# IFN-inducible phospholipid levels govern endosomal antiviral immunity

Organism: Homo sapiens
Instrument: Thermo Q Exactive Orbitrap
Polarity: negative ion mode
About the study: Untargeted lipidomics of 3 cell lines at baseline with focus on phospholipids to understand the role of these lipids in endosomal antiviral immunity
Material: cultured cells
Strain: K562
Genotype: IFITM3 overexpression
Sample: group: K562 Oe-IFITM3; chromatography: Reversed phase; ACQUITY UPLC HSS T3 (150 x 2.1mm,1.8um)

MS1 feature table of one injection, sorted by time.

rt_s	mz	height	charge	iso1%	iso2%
6	153.030	4.0e3	-	-	-
7	1281.002	4.2e3	-	-	-
7	233.155	1.7e4	-	-	-
7	354.063	4.1e3	-	-	-
8	252.136	4.5e3	-	-	-
8	237.974	6.0e3	-	-	-
8	268.943	3.9e3	-	-	-
9	1380.995	5.0e3	-	-	-
9	167.107	4.0e3	-	-	-
9	245.141	3.8e3	-	-	-
9	153.103	2.9e4	-	-	-
10	474.970	4.1e3	-	-	-
11	237.187	4.2e3	-	-	-
11	291.009	4.1e3	-	-	-
11	212.130	3.7e3	-	-	-
11	223.109	4.5e3	-	-	-
11	268.943	4.2e3	-	-	-
11	200.137	4.1e3	-	-	-
11	182.857	3.7e3	-	-	-
12	236.949	4.1e3	-	-	-
13	308.163	4.2e3	-	-	-
13	204.078	4.0e3	-	-	-
13	249.150	3.9e3	-	-	-
14	153.103	3.0e4	-	-	-
14	1265.983	4.6e3	-	-	-
14	339.328	3.9e3	-	-	-
14	206.851	3.7e3	-	-	-
14	285.208	3.7e3	-	-	-
15	346.057	4.3e3	-	-	-
16	426.024	3.9e3	-	-	-
16	166.993	3.8e3	-	-	-
16	160.976	7.3e3	-	-	-
16	475.968	4.0e3	-	-	-
16	258.137	3.8e3	-	-	-
17	256.121	4.3e3	-	-	-
17	198.089	4.2e3	-	-	-
17	233.141	4.0e3	-	-	-
17	190.986	3.9e3	-	-	-
18	1265.984	4.1e3	-	-	-
18	384.968	5.3e3	-	-	-
18	218.094	4.8e3	-	-	-
18	252.136	4.8e3	-	-	-
18	188.093	4.1e3	-	-	-
18	214.906	3.8e3	-	-	-
18	151.070	4.1e3	-	-	-
19	294.147	4.0e3	-	-	-
19	196.902	4.7e3	-	-	-
19	150.889	3.9e3	-	-	-
19	379.949	3.9e3	-	-	-
20	167.107	4.0e3	-	-	-
20	370.924	4.4e3	-	-	-
20	226.120	4.0e3	-	-	-
20	293.250	4.2e3	-	-	-
20	210.089	4.1e3	-	-	-
21	153.103	2.9e4	-	-	-
21	611.147	4.4e3	-	-	-
21	309.281	4.9e3	-	-	-
22	271.193	4.8e3	-	-	-
22	176.960	4.0e3	-	-	-
22	237.136	3.9e3	-	-	-
22	243.954	4.6e3	-	-	-
22	255.223	4.0e3	-	-	-
22	426.024	4.0e3	-	-	-
22	207.125	3.8e3	-	-	-
23	369.161	4.9e3	-	-	-
23	1265.983	4.6e3	-	-	-
24	378.951	4.2e3	-	-	-
25	1365.977	5.6e3	-	-	-
25	296.163	4.5e3	-	-	-
25	211.063	4.4e3	-	-	-
26	159.978	3.8e3	-	-	-
27	204.971	4.3e3	-	-	-
28	379.949	4.7e3	-	-	-
28	192.911	4.8e3	-	-	-
29	218.094	4.7e3	-	-	-
29	153.092	4.5e3	-	-	-
29	250.146	3.9e3	-	-	-
29	282.209	4.2e3	-	-	-
30	209.155	4.6e3	-	-	-
30	150.889	4.3e3	-	-	-
30	246.126	3.9e3	-	-	-
30	214.906	3.9e3	-	-	-
30	277.168	3.8e3	-	-	-
30	205.099	3.8e3	-	-	-
30	153.103	3.2e4	1	12	-
30	268.193	5.2e3	-	-	-
30	458.922	4.5e3	-	-	-
30	218.130	4.5e3	-	-	-
30	248.081	4.4e3	-	-	-
30	221.082	4.0e3	-	-	-
30	308.163	3.8e3	-	-	-
30	259.121	3.7e3	-	-	-
30	273.137	5.1e3	-	-	-
30	291.009	4.3e3	-	-	-
30	226.120	4.0e3	-	-	-
30	378.951	3.9e3	-	-	-
31	298.933	4.7e3	-	-	-
31	366.995	4.7e3	-	-	-
31	161.035	4.4e3	-	-	-
32	480.987	5.6e3	-	-	-
32	270.976	5.4e3	-	-	-
32	289.168	4.8e3	-	-	-
32	219.000	4.1e3	-	-	-
33	197.082	4.1e3	-	-	-
34	176.895	4.4e3	-	-	-
34	384.968	6.2e3	-	-	-
34	287.152	4.8e3	-	-	-
34	210.089	4.3e3	-	-	-
34	365.933	4.1e3	-	-	-
34	370.924	3.8e3	-	-	-
35	187.062	4.3e3	-	-	-
35	172.958	4.0e3	-	-	-
36	255.247	5.8e3	-	-	-
36	339.000	4.6e3	-	-	-
36	301.168	4.5e3	-	-	-
36	200.137	3.8e3	-	-	-
37	237.975	6.2e3	-	-	-
38	256.201	3.8e3	-	-	-
39	160.976	6.0e3	-	-	-
39	467.969	3.8e3	-	-	-
39	237.125	4.3e3	-	-	-
39	190.986	4.1e3	-	-	-
39	260.893	4.0e3	-	-	-
40	459.919	5.3e3	-	-	-
40	283.168	4.9e3	-	-	-
40	205.160	4.1e3	-	-	-
40	295.265	4.0e3	-	-	-
41	153.103	3.3e4	-	-	-
41	161.083	4.8e3	-	-	-
41	342.968	4.4e3	-	-	-
41	195.139	4.0e3	-	-	-
41	284.163	3.8e3	-	-	-
41	255.248	5.2e3	-	-	-
41	228.169	4.0e3	-	-	-
42	195.103	4.5e3	-	-	-
42	214.906	4.3e3	-	-	-
42	260.141	4.1e3	-	-	-
42	151.070	4.0e3	-	-	-
42	378.951	3.7e3	-	-	-
42	296.163	4.0e3	-	-	-
43	370.924	5.0e3	-	-	-
43	243.197	4.8e3	-	-	-
43	374.994	4.6e3	-	-	-
44	365.933	4.8e3	-	-	-
44	209.155	3.9e3	-	-	-
44	198.078	4.6e3	-	-	-
44	289.947	4.6e3	-	-	-
44	153.092	4.1e3	-	-	-
44	156.056	4.1e3	-	-	-
45	153.103	3.0e4	-	-	-
45	198.089	4.5e3	-	-	-
45	315.183	4.0e3	-	-	-
46	397.875	5.0e3	-	-	-
46	188.093	4.1e3	-	-	-
46	161.885	3.8e3	-	-	-
46	225.114	3.8e3	-	-	-
47	176.960	4.5e3	-	-	-
47	183.067	4.2e3	-	-	-
47	159.015	3.9e3	-	-	-
48	228.125	5.6e3	-	-	-
48	249.150	3.7e3	-	-	-
49	153.103	3.0e4	-	-	-
49	255.248	5.4e3	-	-	-
49	237.187	4.9e3	-	-	-
49	369.927	4.4e3	-	-	-
49	1380.996	4.0e3	-	-	-
49	211.063	3.8e3	-	-	-
49	271.193	4.7e3	-	-	-
49	256.131	4.1e3	-	-	-
49	311.137	4.1e3	-	-	-
49	284.163	4.1e3	-	-	-
49	384.968	4.1e3	-	-	-
50	178.966	4.8e3	-	-	-
50	293.250	4.7e3	-	-	-
50	180.103	4.3e3	-	-	-
50	171.027	4.2e3	-	-	-
50	153.030	3.8e3	-	-	-
51	209.850	4.2e3	-	-	-
51	207.089	4.0e3	-	-	-
51	205.099	4.5e3	-	-	-
51	270.976	4.0e3	-	-	-
52	579.030	1.6e4	-	-	-
52	377.035	1.0e4	-	-	-
52	282.209	4.8e3	-	-	-
52	161.885	4.4e3	-	-	-
52	165.078	4.3e3	-	-	-
52	243.161	4.3e3	-	-	-
52	295.265	4.0e3	-	-	-
52	308.163	3.7e3	-	-	-
52	342.046	6.9e3	-	-	-
52	755.078	5.7e3	-	-	-
52	379.949	4.9e3	-	-	-
52	207.125	4.3e3	-	-	-
52	256.121	4.0e3	-	-	-
53	672.062	2.5e4	1	36	68
53	655.112	1.1e4	-	-	-
53	689.049	6.1e3	-	-	-
53	216.115	4.2e3	-	-	-
54	633.130	3.2e4	-	-	-
54	628.059	2.9e4	-	-	-
54	338.068	2.8e4	-	-	-
54	200.859	2.3e4	-	-	-
54	333.030	2.2e4	2	24	-
54	302.535	2.0e4	-	-	-
54	161.913	1.5e4	-	-	-
54	587.032	1.3e4	-	-	-
54	336.052	1.1e4	-	-	-
54	334.028	1.1e4	-	-	-
54	239.913	9.0e3	-	-	-
54	386.035	8.9e3	-	-	-
54	726.032	6.9e3	-	-	-
54	198.906	4.3e3	-	-	-
55	165.019	2.7e4	-	-	-
55	482.104	1.5e4	-	-	-
55	217.854	9.8e3	-	-	-
55	201.859	6.2e3	-	-	-
58	567.779	3.7e4	-	-	-
58	210.029	1.9e4	-	-	-
59	272.850	3.6e4	-	-	-
59	240.052	3.5e4	-	-	-
59	323.030	3.5e4	-	-	-
59	161.045	3.4e4	-	-	-
59	276.853	3.2e4	-	-	-
59	166.975	2.9e4	-	-	-
59	273.851	2.5e4	-	-	-
59	298.071	2.4e4	-	-	-
59	232.903	2.4e4	-	-	-
59	285.074	2.1e4	-	-	-
59	231.125	1.9e4	-	-	-
59	208.109	1.8e4	-	-	-
60	220.109	3.1e4	-	-	-
60	166.098	2.6e4	-	-	-
60	245.107	2.5e4	-	-	-
60	217.110	2.4e4	-	-	-
60	229.012	2.2e4	-	-	-
60	203.094	2.1e4	-	-	-
60	347.041	2.0e4	-	-	-
60	206.094	1.9e4	-	-	-
60	166.062	1.5e4	-	-	-
75	280.922	3.4e4	-	-	-
75	396.869	3.4e4	-	-	-
75	166.993	3.2e4	-	-	-
75	426.859	2.8e4	-	-	-
76	151.051	2.1e4	-	-	-
76	266.906	1.9e4	-	-	-
76	290.925	1.7e4	-	-	-
77	611.148	2.0e4	-	-	-
77	426.024	1.7e4	-	-	-
77	155.082	1.6e4	-	-	-
77	262.926	1.1e4	-	-	-
79	338.990	2.5e4	-	-	-
79	160.892	2.3e4	-	-	-
79	153.067	1.4e4	-	-	-
79	264.953	1.4e4	-	-	-
79	505.990	1.2e4	-	-	-
79	157.098	1.1e4	-	-	-
79	156.066	8.7e3	-	-	-
79	204.904	8.7e3	-	-	-
79	170.082	8.6e3	-	-	-
79	158.082	7.9e3	-	-	-
79	193.098	7.5e3	-	-	-
79	182.082	7.2e3	-	-	-
79	202.109	7.0e3	-	-	-
79	184.098	6.8e3	-	-	-
79	289.947	5.6e3	-	-	-
80	353.051	3.5e4	-	-	-
80	217.049	3.0e4	-	-	-
80	153.103	3.0e4	-	-	-
80	203.083	2.8e4	-	-	-
80	159.894	2.7e4	-	-	-
80	240.989	2.5e4	-	-	-
80	156.894	2.5e4	-	-	-
80	167.082	2.0e4	-	-	-
80	214.145	1.9e4	-	-	-
80	159.939	1.8e4	-	-	-
80	164.895	1.7e4	-	-	-
80	215.129	1.6e4	-	-	-
80	161.894	1.4e4	-	-	-
80	158.893	1.4e4	-	-	-
80	159.102	1.3e4	-	-	-
80	161.935	1.1e4	-	-	-
80	316.979	9.7e3	-	-	-
80	185.082	9.3e3	-	-	-
80	261.136	8.8e3	-	-	-
80	170.118	6.9e3	-	-	-
80	177.078	6.9e3	-	-	-
80	209.094	6.5e3	-	-	-
80	160.051	6.5e3	-	-	-
80	167.071	6.3e3	-	-	-
80	171.114	5.7e3	-	-	-
80	200.129	4.7e3	-	-	-
80	213.125	3.9e3	-	-	-
81	229.145	1.3e4	-	-	-
81	206.007	1.2e4	-	-	-
81	255.136	1.1e4	-	-	-
81	227.129	7.0e3	-	-	-
81	186.114	6.4e3	-	-	-
81	201.113	6.1e3	-	-	-
81	150.056	5.7e3	-	-	-
81	370.952	5.4e3	-	-	-
81	153.055	3.8e3	-	-	-
81	205.099	3.8e3	-	-	-
82	255.247	4.5e3	-	-	-
83	156.056	4.0e3	-	-	-
83	1265.986	3.8e3	-	-	-
83	609.185	1.3e4	-	-	-
83	579.174	1.1e4	-	-	-
83	171.077	5.5e3	-	-	-
83	260.911	5.0e3	-	-	-
83	244.121	3.8e3	-	-	-
83	205.160	3.8e3	-	-	-
84	174.002	4.4e3	-	-	-
85	221.082	2.3e4	-	-	-
85	263.152	4.9e3	-	-	-
85	163.040	4.4e3	-	-	-
85	237.187	4.1e3	-	-	-
85	344.930	5.6e3	-	-	-
85	183.067	4.8e3	-	-	-
85	152.035	4.5e3	-	-	-
85	177.067	4.0e3	-	-	-
85	246.126	3.9e3	-	-	-
85	281.213	3.8e3	-	-	-
86	228.161	3.6e4	-	-	-
86	187.134	1.2e4	-	-	-
86	152.071	5.8e3	-	-	-
86	281.108	4.5e3	-	-	-
86	239.068	4.4e3	-	-	-
86	195.139	3.8e3	-	-	-
86	356.891	3.7e3	-	-	-
86	255.248	5.1e3	-	-	-
86	289.168	4.5e3	-	-	-
87	180.114	4.3e3	-	-	-
87	280.922	3.8e3	-	-	-
88	402.918	4.4e3	-	-	-
88	154.106	4.1e3	-	-	-
88	188.010	4.0e3	-	-	-
88	400.856	6.6e3	-	-	-
88	219.126	5.4e3	-	-	-
88	229.182	4.5e3	-	-	-
88	198.906	4.3e3	-	-	-
89	460.794	6.2e3	-	-	-
89	325.313	4.1e3	-	-	-
89	522.794	3.8e3	-	-	-
89	206.945	3.7e3	-	-	-
89	154.947	3.8e3	-	-	-
90	242.177	1.3e4	-	-	-
90	438.812	5.2e3	-	-	-
91	394.848	8.2e3	-	-	-
91	274.888	8.0e3	-	-	-
91	472.822	5.2e3	-	-	-
91	587.309	6.2e3	-	-	-
92	202.109	4.0e3	-	-	-
92	456.849	1.5e4	-	-	-
92	478.831	1.2e4	-	-	-
92	416.830	9.5e3	-	-	-
92	296.870	6.3e3	-	-	-
92	598.789	6.0e3	-	-	-
92	352.863	5.0e3	-	-	-
93	318.878	1.4e4	-	-	-
93	255.161	4.0e3	-	-	-
94	209.155	9.6e3	-	-	-
94	576.807	6.3e3	-	-	-
94	161.083	4.4e3	-	-	-
94	167.107	4.0e3	-	-	-
94	242.185	3.8e3	-	-	-
94	434.866	8.0e3	-	-	-
94	212.093	5.9e3	-	-	-
95	211.851	5.2e3	-	-	-
95	472.822	4.6e3	-	-	-
95	198.089	4.4e3	-	-	-
95	255.248	5.1e3	-	-	-
95	374.845	4.3e3	-	-	-
95	336.889	2.6e4	-	-	-
96	289.947	4.5e3	-	-	-
97	166.098	1.5e4	-	-	-
97	160.976	5.4e3	-	-	-
97	239.141	4.8e3	-	-	-
97	612.150	4.2e3	-	-	-
97	252.136	3.9e3	-	-	-
97	193.110	7.1e3	-	-	-
97	205.160	5.1e3	-	-	-
97	283.167	4.2e3	-	-	-
98	206.981	4.5e3	-	-	-
98	221.105	4.2e3	-	-	-
98	243.197	4.2e3	-	-	-
98	255.074	4.2e3	-	-	-
98	214.145	3.7e3	-	-	-
98	181.947	7.2e3	-	-	-
98	226.120	4.1e3	-	-	-
98	284.163	3.8e3	-	-	-
99	150.889	8.0e3	-	-	-
99	554.825	5.9e3	-	-	-
99	289.168	4.3e3	-	-	-
100	314.907	1.2e4	-	-	-
100	718.747	4.3e3	-	-	-
100	228.125	3.9e3	-	-	-
100	153.055	4.9e3	-	-	-
100	305.070	4.6e3	-	-	-
101	195.114	1.0e4	-	-	-
101	329.198	5.9e3	-	-	-
